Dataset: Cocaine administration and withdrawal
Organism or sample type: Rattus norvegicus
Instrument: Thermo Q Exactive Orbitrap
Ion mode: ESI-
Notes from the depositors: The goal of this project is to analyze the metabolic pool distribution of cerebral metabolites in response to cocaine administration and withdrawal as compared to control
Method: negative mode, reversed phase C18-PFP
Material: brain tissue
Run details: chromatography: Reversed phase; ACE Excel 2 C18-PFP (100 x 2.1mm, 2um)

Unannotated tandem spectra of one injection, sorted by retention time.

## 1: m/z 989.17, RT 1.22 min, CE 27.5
Ion m/z;abundance
323.00;0.212
502.96;0.081
545.28;0.052
587.16;0.080
604.28;0.036
605.00;0.043
665.07;0.449
707.17;0.170
749.04;0.168
766.77;0.063
767.40;0.021
827.08;1.000
869.26;0.056
911.03;0.101
928.98;0.045

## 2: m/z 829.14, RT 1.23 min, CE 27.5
Ion m/z;abundance
340.88;0.138
342.03;0.053
442.89;0.060
502.98;0.468
504.00;0.414
546.27;0.059
586.96;0.123
587.97;0.121
604.97;0.105
605.99;0.068
665.02;1.000
666.00;0.926
707.55;0.050
708.28;0.057
748.93;0.187
750.08;0.298
766.88;0.139
768.03;0.201

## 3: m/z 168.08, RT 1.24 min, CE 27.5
Ion m/z;abundance
123.95;1.000
148.06;0.680
168.01;0.032

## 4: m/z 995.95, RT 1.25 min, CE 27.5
Ion m/z;abundance
340.96;0.033
442.94;0.082
503.07;0.158
545.55;0.073
586.67;0.088
587.37;0.065
664.50;0.082
665.14;0.076
670.37;0.047
707.39;0.029
748.93;0.062
767.15;0.063
809.27;0.025
827.00;1.000
828.01;0.061
828.96;0.048
937.14;0.068

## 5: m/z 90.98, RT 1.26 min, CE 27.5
Ion m/z;abundance
59.01;0.062
71.03;0.098
89.01;0.059
90.96;1.000

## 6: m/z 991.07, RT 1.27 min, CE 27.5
Ion m/z;abundance
323.14;0.056
324.05;0.035
485.09;0.333
486.15;0.319
604.99;0.073
606.07;0.095
665.00;0.232
666.04;0.383
708.30;0.074
749.06;0.070
750.03;0.188
768.01;0.099
827.06;0.259
828.08;1.000
829.17;0.097
870.25;0.144
912.02;0.385
929.94;0.135

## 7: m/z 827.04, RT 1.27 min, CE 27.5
Ion m/z;abundance
340.87;0.082
383.28;0.219
442.88;0.141
485.22;0.504
502.48;0.104
503.13;0.588
545.35;0.255
586.90;0.257
604.74;0.248
647.02;0.060
665.03;1.000
707.30;0.146
749.12;0.988
766.97;0.182
791.18;0.037
809.06;0.372

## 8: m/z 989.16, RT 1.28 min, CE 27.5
Ion m/z;abundance
383.26;0.071
485.21;0.838
587.17;0.021
605.03;0.225
664.32;0.048
664.98;0.542
707.24;0.116
749.10;0.245
767.09;0.063
827.08;1.000
869.24;0.086
910.48;0.034
911.21;0.233
928.55;0.043
929.18;0.063

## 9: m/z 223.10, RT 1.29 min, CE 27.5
Ion m/z;abundance
205.20;0.401
205.97;1.000

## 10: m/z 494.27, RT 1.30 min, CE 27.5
Ion m/z;abundance
143.15;0.066
160.95;1.000
214.18;0.026
244.17;0.026
277.14;0.063
367.78;0.023
383.27;0.036
387.32;0.038
413.02;0.302
422.18;0.055
434.27;0.254
449.29;0.092
455.17;0.909
464.10;0.802
474.42;0.030
475.26;0.060
476.08;0.127
485.10;0.082

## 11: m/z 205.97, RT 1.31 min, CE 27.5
Ion m/z;abundance
108.04;0.081
144.03;0.032
160.06;0.023
161.18;0.060
161.99;1.000
176.91;0.159
178.00;0.021
188.01;0.730

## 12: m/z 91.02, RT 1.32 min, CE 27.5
Ion m/z;abundance
58.92;0.088
70.99;0.098
88.99;0.048
90.86;1.000

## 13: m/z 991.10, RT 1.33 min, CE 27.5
Ion m/z;abundance
485.17;0.194
486.16;0.171
502.99;0.144
504.04;0.120
605.04;0.133
606.01;0.178
665.07;0.529
666.11;0.918
708.24;0.068
749.29;0.137
750.19;0.274
768.05;0.134
827.18;0.330
828.10;1.000
870.27;0.126
911.41;0.103
912.15;0.404
930.10;0.178

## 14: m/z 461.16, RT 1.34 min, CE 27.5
Ion m/z;abundance
387.19;0.150
388.18;0.028
399.19;0.043
413.22;0.044
417.22;1.000
418.14;0.125
425.14;0.032
431.16;0.083

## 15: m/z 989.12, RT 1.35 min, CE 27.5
Ion m/z;abundance
340.82;0.033
383.09;0.049
485.13;0.083
503.06;0.291
545.32;0.118
574.95;0.087
586.85;0.028
604.90;0.253
647.18;0.059
665.03;1.000
707.32;0.111
748.95;0.327
766.89;0.166
827.07;0.950
869.25;0.051
911.28;0.351
929.17;0.096
971.14;0.102

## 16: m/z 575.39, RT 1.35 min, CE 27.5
Ion m/z;abundance
198.87;0.062
221.12;0.155
238.11;0.063
376.14;0.090
428.16;0.049
434.20;0.060
486.14;0.039
494.21;0.424
495.02;0.040
515.19;0.290
515.82;0.106
536.08;1.000
536.97;0.108
538.18;0.048
544.53;0.086
545.18;0.786
556.30;0.036
557.13;0.041

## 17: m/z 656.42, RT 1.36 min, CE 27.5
Ion m/z;abundance
220.98;0.034
494.22;0.051
515.41;0.025
536.38;0.067
545.38;0.066
546.45;0.023
575.18;0.930
579.22;0.031
593.18;0.026
594.81;0.085
596.27;0.518
617.34;0.673
619.39;0.026
626.05;1.000
626.80;0.022
645.88;0.021

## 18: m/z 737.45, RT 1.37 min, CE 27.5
Ion m/z;abundance
485.26;0.043
575.21;0.077
576.08;0.025
596.32;0.142
604.37;0.020
617.21;0.042
625.96;0.099
626.60;0.026
656.18;1.000
656.90;0.099
658.18;0.022
677.24;0.464
677.85;0.136
698.07;0.892
698.89;0.047
707.10;0.600
707.72;0.211

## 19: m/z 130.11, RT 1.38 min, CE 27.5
Ion m/z;abundance
130.15;1.000

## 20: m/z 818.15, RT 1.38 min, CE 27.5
Ion m/z;abundance
485.26;0.066
617.34;0.063
626.10;0.064
656.11;0.292
677.36;0.301
698.18;0.215
707.22;0.258
737.09;1.000
738.22;0.027
758.26;0.655
779.18;0.864
788.13;0.537

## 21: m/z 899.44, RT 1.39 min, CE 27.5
Ion m/z;abundance
485.25;0.036
647.35;0.054
665.01;0.026
698.33;0.074
698.93;0.026
707.17;0.056
737.19;0.419
737.92;0.033
758.31;0.338
779.27;0.234
788.09;0.107
788.78;0.025
818.30;1.000
827.18;0.069
839.35;0.631
840.01;0.045
860.25;0.860
869.28;0.471

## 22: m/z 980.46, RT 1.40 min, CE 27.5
Ion m/z;abundance
485.29;0.049
647.36;0.062
728.17;0.070
737.46;0.050
779.35;0.154
788.38;0.086
809.21;0.096
818.16;0.693
839.32;0.198
839.93;0.142
860.37;0.478
869.17;0.221
899.20;1.000
899.81;0.356
920.38;0.857
941.36;0.869
950.25;0.354
950.85;0.100

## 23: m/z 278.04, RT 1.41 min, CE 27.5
Ion m/z;abundance
100.89;0.064
116.09;0.130
158.10;0.056
160.93;0.101
188.09;1.000
200.03;0.029
218.10;0.130
230.07;0.441
259.36;0.021
259.99;0.114

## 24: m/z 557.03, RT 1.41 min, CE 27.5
Ion m/z;abundance
188.00;0.130
230.10;0.047
278.11;1.000

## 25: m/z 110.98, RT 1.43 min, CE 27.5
Ion m/z;abundance
111.12;1.000

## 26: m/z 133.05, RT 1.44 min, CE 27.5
Ion m/z;abundance
133.14;1.000

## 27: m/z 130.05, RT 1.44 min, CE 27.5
Ion m/z;abundance
130.11;1.000

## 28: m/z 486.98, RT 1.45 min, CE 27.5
Ion m/z;abundance
200.06;0.035
242.97;1.000

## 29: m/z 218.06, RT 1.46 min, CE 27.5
Ion m/z;abundance
87.94;1.000
146.04;0.072

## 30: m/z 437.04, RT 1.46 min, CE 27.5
Ion m/z;abundance
218.16;1.000

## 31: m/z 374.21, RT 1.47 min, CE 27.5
Ion m/z;abundance
124.89;1.000
126.00;0.085
128.77;0.030
134.02;0.064
154.07;0.037
175.99;0.047
187.95;0.512
189.00;0.051
242.06;0.034
248.03;0.207
272.92;0.036
287.24;0.046
331.13;0.130
355.24;0.080
356.09;0.020
357.05;0.034

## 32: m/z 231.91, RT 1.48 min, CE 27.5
Ion m/z;abundance
80.08;0.029
80.97;0.037
150.99;0.066
152.06;1.000
153.09;0.083

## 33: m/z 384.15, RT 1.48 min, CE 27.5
Ion m/z;abundance
128.91;0.056
134.95;1.000
136.04;0.036
175.98;0.177
188.01;0.263
248.03;0.692
249.01;0.038
254.13;0.101
282.95;0.041

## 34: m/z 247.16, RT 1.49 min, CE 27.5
Ion m/z;abundance
117.88;1.000
127.94;0.538

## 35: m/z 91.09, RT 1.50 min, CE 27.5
Ion m/z;abundance
59.05;0.055
70.92;0.089
89.04;0.053
90.95;1.000

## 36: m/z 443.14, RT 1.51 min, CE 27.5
Ion m/z;abundance
282.14;0.062
314.10;0.053
326.16;0.902
327.19;0.155
339.10;0.100
340.19;0.090
355.23;0.142
357.15;0.209
358.29;0.054
381.17;0.522
382.24;0.112
383.20;0.096
399.15;0.664
400.32;0.212
401.23;1.000
402.23;0.263
425.09;0.277
426.23;0.052

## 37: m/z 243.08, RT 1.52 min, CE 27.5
Ion m/z;abundance
125.07;0.039
180.07;0.056
198.01;1.000
199.15;0.035
200.10;0.053
201.11;0.125
225.11;0.039
226.20;0.057

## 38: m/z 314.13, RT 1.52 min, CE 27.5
Ion m/z;abundance
152.02;1.000

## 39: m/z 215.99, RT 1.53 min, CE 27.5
Ion m/z;abundance
79.88;0.159
80.92;0.118
95.94;0.020
135.94;1.000
137.05;0.090
196.98;0.045
215.95;0.116

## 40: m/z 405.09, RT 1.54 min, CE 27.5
Ion m/z;abundance
123.83;0.179
152.11;0.230
153.98;0.166
220.98;0.173
225.09;0.586
229.35;0.250
242.97;0.165
272.90;0.187
288.74;0.165
289.98;0.239
310.21;0.179
312.33;0.166
313.19;0.182
360.12;0.397
361.22;0.495
362.17;0.707
386.28;1.000
387.29;0.356

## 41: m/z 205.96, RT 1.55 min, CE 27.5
Ion m/z;abundance
78.94;1.000
96.94;0.037
160.97;0.136
162.06;0.069
176.95;0.025
187.85;0.022

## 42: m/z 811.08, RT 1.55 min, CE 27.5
Ion m/z;abundance
405.06;1.000

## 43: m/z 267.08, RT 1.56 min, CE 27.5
Ion m/z;abundance
134.97;1.000

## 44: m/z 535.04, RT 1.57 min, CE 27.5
Ion m/z;abundance
267.05;1.000

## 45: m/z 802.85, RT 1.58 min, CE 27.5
Ion m/z;abundance
267.16;0.603
534.97;1.000

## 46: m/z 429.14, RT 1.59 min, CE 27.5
Ion m/z;abundance
134.99;1.000
135.97;0.020

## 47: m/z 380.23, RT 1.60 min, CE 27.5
Ion m/z;abundance
146.11;0.034
200.08;0.025
263.08;0.048
290.05;0.032
308.10;1.000
309.18;0.117
362.23;0.224
363.13;0.033

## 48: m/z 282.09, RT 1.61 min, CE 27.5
Ion m/z;abundance
149.99;1.000
151.05;0.034

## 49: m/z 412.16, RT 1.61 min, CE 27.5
Ion m/z;abundance
128.02;0.068
134.97;0.320
283.05;1.000

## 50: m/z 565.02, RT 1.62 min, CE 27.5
Ion m/z;abundance
282.19;1.000

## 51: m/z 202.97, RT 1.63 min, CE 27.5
Ion m/z;abundance
96.92;0.040
120.99;0.037
122.99;0.462
124.09;0.029
172.86;1.000
174.00;0.068
202.96;0.070

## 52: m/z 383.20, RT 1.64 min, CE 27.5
Ion m/z;abundance
221.04;1.000
222.12;0.084
302.10;0.023

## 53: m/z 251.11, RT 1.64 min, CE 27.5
Ion m/z;abundance
120.94;0.023
134.94;1.000
136.04;0.063
161.06;0.042

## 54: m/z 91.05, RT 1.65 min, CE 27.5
Ion m/z;abundance
58.98;0.058
70.97;0.086
89.04;0.038
90.86;1.000

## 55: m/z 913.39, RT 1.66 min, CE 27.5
Ion m/z;abundance
355.19;0.155
548.52;0.333
629.26;0.209
644.49;0.112
658.24;0.131
667.57;0.214
689.14;0.120
712.84;0.124
763.28;0.140
782.15;0.149
813.90;0.137
815.27;0.200
853.34;0.125
893.75;0.665
894.53;0.388
895.39;0.544
896.26;0.281
902.75;1.000

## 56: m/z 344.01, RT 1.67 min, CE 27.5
Ion m/z;abundance
189.99;0.351
233.92;0.085
282.13;0.177
300.07;1.000
302.11;0.022
326.07;0.047

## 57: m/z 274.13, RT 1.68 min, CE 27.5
Ion m/z;abundance
173.09;0.100
230.17;1.000
256.06;0.021

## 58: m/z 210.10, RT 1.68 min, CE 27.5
Ion m/z;abundance
192.18;1.000

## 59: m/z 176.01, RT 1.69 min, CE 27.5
Ion m/z;abundance
120.03;0.011
146.96;0.008
147.95;0.066
149.04;0.007
176.02;1.000

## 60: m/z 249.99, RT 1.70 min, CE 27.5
Ion m/z;abundance
78.85;0.939
126.04;0.105
136.96;0.049
170.01;0.112
176.98;0.206
177.93;0.051
179.93;1.000
181.05;0.029
204.88;0.042
205.98;0.070
207.17;0.026
227.55;0.039
231.10;0.032
232.07;0.184
232.95;0.051
235.14;0.039

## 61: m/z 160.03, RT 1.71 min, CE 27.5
Ion m/z;abundance
159.93;1.000

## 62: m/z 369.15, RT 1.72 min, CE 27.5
Ion m/z;abundance
158.10;0.040
169.11;0.093
181.08;0.204
199.03;0.644
202.14;0.616
211.11;0.102
231.17;0.038
241.01;0.034
243.02;0.649
249.02;0.183
261.10;0.498
271.20;0.199
279.16;0.212
289.07;0.055
296.21;0.104
307.16;0.042
309.09;0.070
352.01;1.000

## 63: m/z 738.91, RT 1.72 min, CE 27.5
Ion m/z;abundance
352.26;0.024
369.11;1.000
628.50;0.124
720.37;0.023

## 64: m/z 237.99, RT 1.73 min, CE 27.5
Ion m/z;abundance
194.01;1.000

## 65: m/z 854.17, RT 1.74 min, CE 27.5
Ion m/z;abundance
272.10;0.114
372.12;0.199
501.07;0.575
581.16;0.124
725.08;1.000
726.14;0.048
836.09;0.163

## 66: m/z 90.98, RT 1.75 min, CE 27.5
Ion m/z;abundance
59.00;0.065
70.95;0.109
88.96;0.057
90.93;1.000

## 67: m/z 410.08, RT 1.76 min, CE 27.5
Ion m/z;abundance
229.05;0.038
273.02;0.071
290.06;1.000
349.08;0.051
375.10;0.023
392.08;0.210
393.05;0.797

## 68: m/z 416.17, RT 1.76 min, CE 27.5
Ion m/z;abundance
124.96;1.000
126.10;0.050
142.03;0.027
158.06;0.066
176.08;0.072
206.08;0.027
217.99;0.042
223.07;0.059
230.01;0.282
231.06;0.037
273.02;0.041
290.02;0.248
291.11;0.048
372.30;0.050
373.14;0.225
374.16;0.342
375.12;0.035
398.95;0.068

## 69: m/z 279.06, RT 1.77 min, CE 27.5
Ion m/z;abundance
134.00;0.021
143.97;0.052
159.86;1.000
235.02;0.102
261.10;0.062

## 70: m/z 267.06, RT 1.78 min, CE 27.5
Ion m/z;abundance
194.02;0.070
205.92;0.658
207.05;0.021
223.11;0.153
249.94;1.000
251.01;0.047

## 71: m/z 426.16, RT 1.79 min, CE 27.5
Ion m/z;abundance
134.90;1.000
136.05;0.045
158.04;0.115
165.07;0.021
176.07;0.046
218.00;0.111
230.04;0.217
282.78;0.026
290.03;0.553
291.20;0.060
347.17;0.089
384.10;0.133
407.44;0.028
408.12;0.076
409.16;0.022

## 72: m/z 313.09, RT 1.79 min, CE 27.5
Ion m/z;abundance
184.05;0.112
231.06;0.354
232.09;0.063
233.04;1.000
234.07;0.163
249.06;0.023

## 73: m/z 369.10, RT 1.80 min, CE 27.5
Ion m/z;abundance
158.10;0.022
169.10;0.085
180.98;0.137
198.97;0.415
202.09;0.322
211.16;0.066
230.99;0.025
241.11;0.023
243.08;0.301
249.07;0.100
261.06;0.226
271.01;0.106
279.08;0.119
289.07;0.025
296.13;0.054
309.17;0.032
351.01;0.020
352.07;1.000

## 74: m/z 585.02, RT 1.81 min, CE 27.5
Ion m/z;abundance
201.96;0.176
244.05;0.068
292.00;1.000
